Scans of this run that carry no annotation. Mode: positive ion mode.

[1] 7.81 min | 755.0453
<peaks>
* 117.096|100%
* 157.108|15%
* 175.138|85%
* 176.141|17%
* 186.127|32%
* 215.146|18%
* 233.179|56%
* 234.177|15%
* 244.169|10%
* 291.223|19%
* 313.203|15%
* 371.241|12%
* 389.247|16%
* 447.293|14%
* 710.386|44%
* 711.383|87%
* 712.383|43%
* 713.385|15%
</peaks>

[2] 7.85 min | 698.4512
<peaks>
* 87.050|19%
* 200.127|3%
* 299.065|3%
* 355.071|3%
* 359.031|3%
* 675.466|4%
* 675.945|3%
* 698.453|100%
</peaks>

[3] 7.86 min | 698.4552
<peaks>
* 87.050|14%
* 203.129|2%
* 341.195|3%
* 675.443|4%
* 675.938|3%
* 698.454|100%
</peaks>

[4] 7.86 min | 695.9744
<peaks>
* 87.049|100%
* 88.052|20%
* 117.093|20%
* 203.130|29%
* 675.465|31%
* 675.951|27%
* 693.474|28%
</peaks>

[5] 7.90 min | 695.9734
<peaks>
* 87.049|100%
* 203.133|28%
* 693.464|34%
</peaks>

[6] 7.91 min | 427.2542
<peaks>
* 164.989|30%
* 179.005|46%
* 180.985|45%
* 194.999|58%
* 196.979|31%
* 197.014|96%
* 198.014|16%
* 198.995|62%
* 210.994|23%
* 213.009|100%
* 214.990|49%
* 229.005|70%
* 230.004|16%
* 233.000|20%
* 247.014|25%
* 265.078|47%
* 281.072|32%
* 427.254|85%
</peaks>

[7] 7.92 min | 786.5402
<peaks>
* 117.096|8%
* 175.136|7%
* 186.128|5%
* 215.148|4%
* 233.181|4%
* 291.223|3%
* 389.261|4%
* 784.158|3%
* 786.543|100%
</peaks>

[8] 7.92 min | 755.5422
<peaks>
* 117.096|14%
* 175.139|17%
* 233.183|12%
* 711.382|100%
* 712.376|39%
* 713.385|15%
</peaks>

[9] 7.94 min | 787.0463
<peaks>
* 117.095|8%
* 175.137|5%
* 186.130|4%
* 215.150|2%
* 233.179|3%
* 313.203|2%
* 505.338|2%
* 785.540|3%
* 787.045|100%
</peaks>

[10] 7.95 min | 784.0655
<peaks>
* 115.080|18%
* 117.095|87%
* 175.137|100%
* 186.127|29%
* 215.148|25%
* 233.177|61%
* 291.216|18%
* 371.241|15%
* 719.480|16%
</peaks>

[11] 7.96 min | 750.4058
<peaks>
* 693.362|5%
* 709.379|100%
* 710.383|42%
* 711.385|39%
* 712.381|17%
* 713.392|5%
* 747.487|8%
</peaks>

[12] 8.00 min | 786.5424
<peaks>
* 81.037|2%
* 117.096|4%
* 157.107|1%
* 175.137|4%
* 186.126|1%
* 187.130|1%
* 215.147|1%
* 233.178|3%
* 234.185|1%
* 244.168|1%
* 291.219|1%
* 371.231|1%
* 389.251|1%
* 429.284|1%
* 545.364|1%
* 603.396|1%
* 679.466|1%
* 786.542|100%
</peaks>

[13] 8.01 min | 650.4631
<peaks>
* 157.128|23%
* 273.204|5%
* 291.120|9%
* 347.182|26%
* 385.235|5%
* 441.294|19%
* 442.305|8%
* 647.458|100%
* 648.458|63%
</peaks>

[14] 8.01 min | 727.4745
<peaks>
* 87.049|9%
* 145.092|5%
* 175.137|3%
* 203.131|4%
* 704.487|4%
* 727.475|100%
</peaks>

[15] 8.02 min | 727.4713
<peaks>
* 87.049|9%
* 399.236|3%
* 705.468|3%
* 727.475|100%
</peaks>

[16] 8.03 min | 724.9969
<peaks>
* 87.050|100%
* 157.126|17%
* 704.987|33%
</peaks>

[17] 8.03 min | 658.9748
<peaks>
* 99.085|68%
* 115.082|71%
* 157.127|100%
</peaks>

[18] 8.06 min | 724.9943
<peaks>
* 87.050|100%
* 533.330|59%
</peaks>

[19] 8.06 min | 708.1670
<peaks>
* 223.068|27%
* 224.069|16%
* 225.060|18%
* 287.010|18%
* 299.066|22%
* 300.067|14%
* 301.061|25%
* 302.063|12%
* 355.072|28%
* 356.075|42%
* 357.068|52%
* 358.070|38%
* 359.069|14%
* 360.029|14%
* 361.032|18%
* 373.104|13%
* 374.101|12%
* 708.171|100%
</peaks>

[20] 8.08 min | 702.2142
<peaks>
* 167.059|10%
* 223.067|47%
* 224.067|9%
* 225.046|16%
* 281.054|12%
* 285.011|29%
* 297.085|12%
* 299.065|52%
* 300.065|12%
* 355.072|100%
* 356.073|39%
* 357.071|19%
* 359.031|42%
* 360.031|14%
* 371.103|33%
* 372.104|11%
* 429.091|23%
* 430.090|10%
</peaks>

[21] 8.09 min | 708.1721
<peaks>
* 223.067|31%
* 224.067|20%
* 225.062|33%
* 287.007|18%
* 299.061|24%
* 300.064|20%
* 301.062|30%
* 355.072|29%
* 356.073|40%
* 357.069|56%
* 358.072|45%
* 360.033|19%
* 361.028|22%
* 362.025|14%
* 373.101|19%
* 431.091|18%
* 432.089|13%
* 708.171|100%
</peaks>

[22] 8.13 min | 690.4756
<peaks>
* 99.086|3%
* 157.126|5%
* 190.903|6%
* 215.163|2%
* 686.798|5%
* 687.153|7%
* 687.475|16%
* 687.806|4%
* 688.144|3%
* 688.466|2%
* 690.474|100%
</peaks>

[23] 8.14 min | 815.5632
<peaks>
* 117.095|6%
* 175.135|6%
* 186.130|3%
* 233.175|3%
* 815.562|100%
</peaks>

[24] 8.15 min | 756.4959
<peaks>
* 87.049|10%
* 117.093|3%
* 145.090|4%
* 203.128|3%
* 733.987|4%
* 756.494|100%
</peaks>

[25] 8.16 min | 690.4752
<peaks>
* 99.083|2%
* 157.126|5%
* 190.907|3%
* 686.808|4%
* 687.141|7%
* 687.475|12%
* 687.809|5%
* 688.134|2%
* 690.474|100%
</peaks>

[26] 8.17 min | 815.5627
<peaks>
* 117.095|7%
* 118.099|1%
* 157.108|2%
* 175.138|7%
* 186.128|3%
* 215.150|1%
* 233.180|3%
* 273.192|2%
* 313.206|1%
* 815.563|100%
</peaks>

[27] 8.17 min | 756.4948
<peaks>
* 87.050|18%
* 117.095|4%
* 756.497|100%
</peaks>

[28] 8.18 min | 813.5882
<peaks>
* 117.096|100%
* 157.106|33%
* 175.137|99%
* 176.140|20%
* 186.131|30%
* 233.182|40%
* 291.217|36%
* 313.203|35%
* 505.342|21%
</peaks>

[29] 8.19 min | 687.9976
<peaks>
* 99.087|49%
* 117.097|44%
* 157.126|100%
* 190.905|90%
* 233.177|52%
* 686.442|54%
</peaks>

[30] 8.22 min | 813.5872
<peaks>
* 115.078|58%
* 117.094|69%
* 157.107|56%
* 175.136|100%
* 186.127|71%
* 233.180|45%
* 313.203|43%
</peaks>

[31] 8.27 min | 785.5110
<peaks>
* 87.050|12%
* 203.133|7%
* 261.174|5%
* 785.515|100%
</peaks>

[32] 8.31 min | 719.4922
<peaks>
* 157.125|10%
* 719.495|100%
</peaks>

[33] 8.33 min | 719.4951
<peaks>
* 157.126|8%
* 719.496|100%
</peaks>

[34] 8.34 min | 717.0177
<peaks>
* 117.097|37%
* 157.126|100%
* 177.121|35%
</peaks>

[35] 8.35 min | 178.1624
<peaks>
* 134.099|12%
* 148.117|9%
* 149.124|100%
* 150.128|8%
* 162.134|5%
* 178.162|50%
</peaks>

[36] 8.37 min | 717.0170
<peaks>
* 157.127|100%
* 206.140|29%
* 215.164|34%
* 284.816|38%
</peaks>

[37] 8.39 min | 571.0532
<peaks>
* 569.429|9%
* 571.054|100%
</peaks>

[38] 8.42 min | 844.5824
<peaks>
* 99.085|3%
* 117.098|7%
* 175.136|4%
* 186.129|4%
* 844.583|100%
</peaks>

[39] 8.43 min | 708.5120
<peaks>
* 157.128|7%
* 439.207|18%
* 495.268|100%
* 496.272|26%
* 551.330|86%
* 552.333|36%
* 553.336|6%
* 607.392|79%
* 608.398|42%
* 609.400|10%
* 663.454|74%
* 664.456|44%
* 665.462|11%
* 704.979|22%
* 705.477|26%
* 706.151|57%
* 706.485|56%
* 706.820|48%
</peaks>

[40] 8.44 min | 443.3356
<peaks>
* 264.105|7%
* 344.666|4%
* 352.679|51%
* 353.182|10%
* 353.680|22%
* 354.182|8%
* 354.676|7%
* 399.243|11%
* 441.312|7%
* 443.337|100%
</peaks>

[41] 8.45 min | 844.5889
<peaks>
* 117.093|5%
* 175.138|7%
* 190.904|5%
* 844.584|100%
</peaks>

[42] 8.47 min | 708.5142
<peaks>
* 495.270|50%
* 496.270|14%
* 551.331|85%
* 552.332|38%
* 553.329|7%
* 607.393|100%
* 608.397|47%
* 609.401|10%
* 663.459|74%
* 664.456|39%
* 665.466|8%
* 704.976|13%
* 705.486|7%
* 705.812|8%
* 705.980|6%
* 706.149|65%
* 706.486|62%
* 706.821|46%
</peaks>

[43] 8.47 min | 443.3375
<peaks>
* 191.147|5%
* 248.072|6%
* 264.105|9%
* 352.683|78%
* 353.184|41%
* 353.681|42%
* 354.181|32%
* 354.682|17%
* 359.026|5%
* 399.239|9%
* 443.338|100%
</peaks>

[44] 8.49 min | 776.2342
<peaks>
* 167.059|9%
* 223.067|36%
* 225.046|12%
* 281.053|13%
* 285.012|20%
* 297.085|9%
* 299.064|42%
* 300.064|13%
* 355.072|100%
* 356.073|30%
* 357.070|22%
* 359.030|35%
* 360.031|13%
* 371.103|43%
* 372.103|13%
* 373.094|8%
* 429.092|26%
* 445.121|9%
</peaks>

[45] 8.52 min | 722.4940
<peaks>
* 157.126|4%
* 495.266|34%
* 496.272|10%
* 497.266|5%
* 551.328|46%
* 552.328|15%
* 607.389|49%
* 608.404|24%
* 663.454|36%
* 664.461|15%
* 665.462|5%
* 685.337|6%
* 685.438|100%
* 686.447|23%
* 719.504|7%
* 720.001|12%
</peaks>

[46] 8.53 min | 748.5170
<peaks>
* 99.085|4%
* 157.127|8%
* 663.451|3%
* 748.516|100%
</peaks>

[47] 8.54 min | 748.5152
<peaks>
* 157.129|8%
* 235.168|4%
* 495.267|4%
* 745.513|4%
* 748.517|100%
</peaks>

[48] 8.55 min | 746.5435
<peaks>
* 157.126|100%
* 607.391|49%
</peaks>

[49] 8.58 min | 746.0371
<peaks>
* 157.125|100%
* 206.141|73%
</peaks>

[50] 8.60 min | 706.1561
<peaks>
* 117.096|12%
* 215.149|11%
* 223.067|12%
* 299.062|13%
* 355.072|20%
* 356.073|19%
* 357.065|12%
* 359.029|9%
* 361.025|14%
* 371.106|11%
* 495.267|17%
* 551.329|25%
* 552.329|9%
* 607.394|27%
* 663.455|25%
* 664.461|12%
* 704.468|26%
* 706.154|100%
</peaks>

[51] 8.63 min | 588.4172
<peaks>
* 117.097|61%
* 371.246|69%
* 413.977|67%
* 474.320|67%
* 558.021|100%
</peaks>

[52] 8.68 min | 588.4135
<peaks>
* 117.096|100%
* 474.314|94%
</peaks>

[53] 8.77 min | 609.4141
<peaks>
* 87.051|9%
* 175.139|9%
* 606.413|7%
* 609.417|100%
</peaks>

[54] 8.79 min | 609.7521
<peaks>
* 87.050|4%
* 117.096|8%
* 175.139|3%
* 606.415|3%
* 609.749|100%
</peaks>

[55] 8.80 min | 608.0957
<peaks>
* 117.095|100%
* 175.137|37%
* 605.427|61%
</peaks>

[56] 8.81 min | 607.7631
<peaks>
* 175.138|92%
* 215.147|47%
* 233.178|66%
* 291.218|55%
* 371.244|60%
* 389.254|51%
* 604.409|100%
* 605.421|79%
</peaks>

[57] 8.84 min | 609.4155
<peaks>
* 81.036|2%
* 117.096|4%
* 175.136|3%
* 603.421|1%
* 609.414|100%
</peaks>

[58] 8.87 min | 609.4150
<peaks>
* 117.095|3%
* 175.134|2%
* 176.142|2%
* 313.203|2%
* 389.264|2%
* 429.284|1%
* 447.302|1%
* 563.379|2%
* 588.391|1%
* 609.416|100%
</peaks>

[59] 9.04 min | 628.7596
<peaks>
* 117.096|7%
* 175.136|7%
* 223.067|5%
* 281.048|4%
* 285.014|6%
* 299.064|5%
* 355.072|19%
* 356.075|5%
* 359.034|4%
* 628.763|100%
</peaks>

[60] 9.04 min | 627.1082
<peaks>
* 117.096|11%
* 175.133|8%
* 223.068|12%
* 224.065|10%
* 233.180|12%
* 299.063|12%
* 355.072|25%
* 560.029|8%
* 623.961|10%
* 624.036|100%
* 625.041|9%
</peaks>

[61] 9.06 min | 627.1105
<peaks>
* 117.096|17%
* 175.136|11%
* 186.131|9%
* 223.067|15%
* 225.048|17%
* 285.012|10%
* 299.074|22%
* 355.074|43%
* 356.073|13%
* 371.241|16%
* 542.014|9%
* 623.035|10%
* 624.030|100%
* 625.034|13%
</peaks>

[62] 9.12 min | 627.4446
<peaks>
* 117.096|38%
* 175.135|36%
* 223.065|27%
* 233.177|28%
* 313.204|18%
* 355.073|47%
* 371.103|15%
* 371.245|12%
* 389.249|12%
* 429.284|13%
* 487.330|13%
* 621.428|20%
* 624.038|100%
* 625.530|13%
</peaks>

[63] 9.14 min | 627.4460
<peaks>
* 117.095|71%
* 175.135|43%
* 223.070|31%
* 233.179|23%
* 285.007|19%
* 291.221|25%
* 299.067|29%
* 303.029|15%
* 313.199|20%
* 355.075|49%
* 359.031|28%
* 371.109|16%
* 447.300|16%
* 495.270|15%
* 554.380|15%
* 624.029|100%
* 625.319|18%
* 625.540|16%
</peaks>

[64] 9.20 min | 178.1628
<peaks>
* 134.102|6%
* 148.116|13%
* 149.124|100%
* 150.126|8%
* 178.163|49%
</peaks>

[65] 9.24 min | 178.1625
<peaks>
* 134.098|6%
* 148.115|10%
* 149.124|100%
* 150.130|6%
* 178.163|57%
</peaks>

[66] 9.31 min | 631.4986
<peaks>
* 223.064|5%
* 355.075|5%
* 357.068|5%
* 418.253|15%
* 474.314|71%
* 475.318|17%
* 530.377|56%
* 531.382|14%
* 586.438|44%
* 587.440|25%
* 588.458|5%
* 628.699|5%
* 628.761|100%
* 629.096|88%
* 629.433|43%
* 629.760|24%
</peaks>

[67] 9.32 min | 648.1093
<peaks>
* 117.095|14%
* 175.137|6%
* 608.423|90%
* 609.422|41%
* 610.430|7%
* 646.431|5%
* 648.109|100%
</peaks>

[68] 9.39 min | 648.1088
<peaks>
* 117.096|4%
* 175.138|5%
* 186.127|3%
* 233.179|2%
* 291.218|3%
* 313.205|2%
* 342.216|2%
* 380.240|2%
* 389.257|2%
* 429.284|3%
* 447.293|2%
* 608.422|5%
* 646.414|3%
* 648.109|100%
</peaks>

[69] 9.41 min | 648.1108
<peaks>
* 81.036|3%
* 90.982|2%
* 99.085|2%
* 117.096|6%
* 175.137|6%
* 186.128|1%
* 233.175|4%
* 234.180|1%
* 291.220|1%
* 313.202|2%
* 351.230|2%
* 389.251|1%
* 612.923|1%
* 646.425|2%
* 648.111|100%
</peaks>

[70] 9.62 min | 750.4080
<peaks>
* 216.924|14%
* 226.953|14%
* 709.379|100%
* 710.386|52%
* 711.382|52%
* 712.387|17%
* 713.375|4%
</peaks>

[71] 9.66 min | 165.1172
<peaks>
* 83.066|14%
* 106.069|5%
* 107.065|60%
* 124.091|100%
* 125.077|6%
* 148.091|16%
</peaks>

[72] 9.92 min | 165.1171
<peaks>
* 84.965|100%
* 102.975|20%
* 107.064|7%
* 120.086|5%
* 124.091|11%
* 125.093|6%
</peaks>

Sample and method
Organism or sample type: Staphylococcus aureus
Instrument: maXis
Preparation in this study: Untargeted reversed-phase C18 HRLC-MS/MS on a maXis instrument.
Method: RP-C18 untargeted HRLC-MS/MS, maXis
Medium: CA-MHB
Dataset: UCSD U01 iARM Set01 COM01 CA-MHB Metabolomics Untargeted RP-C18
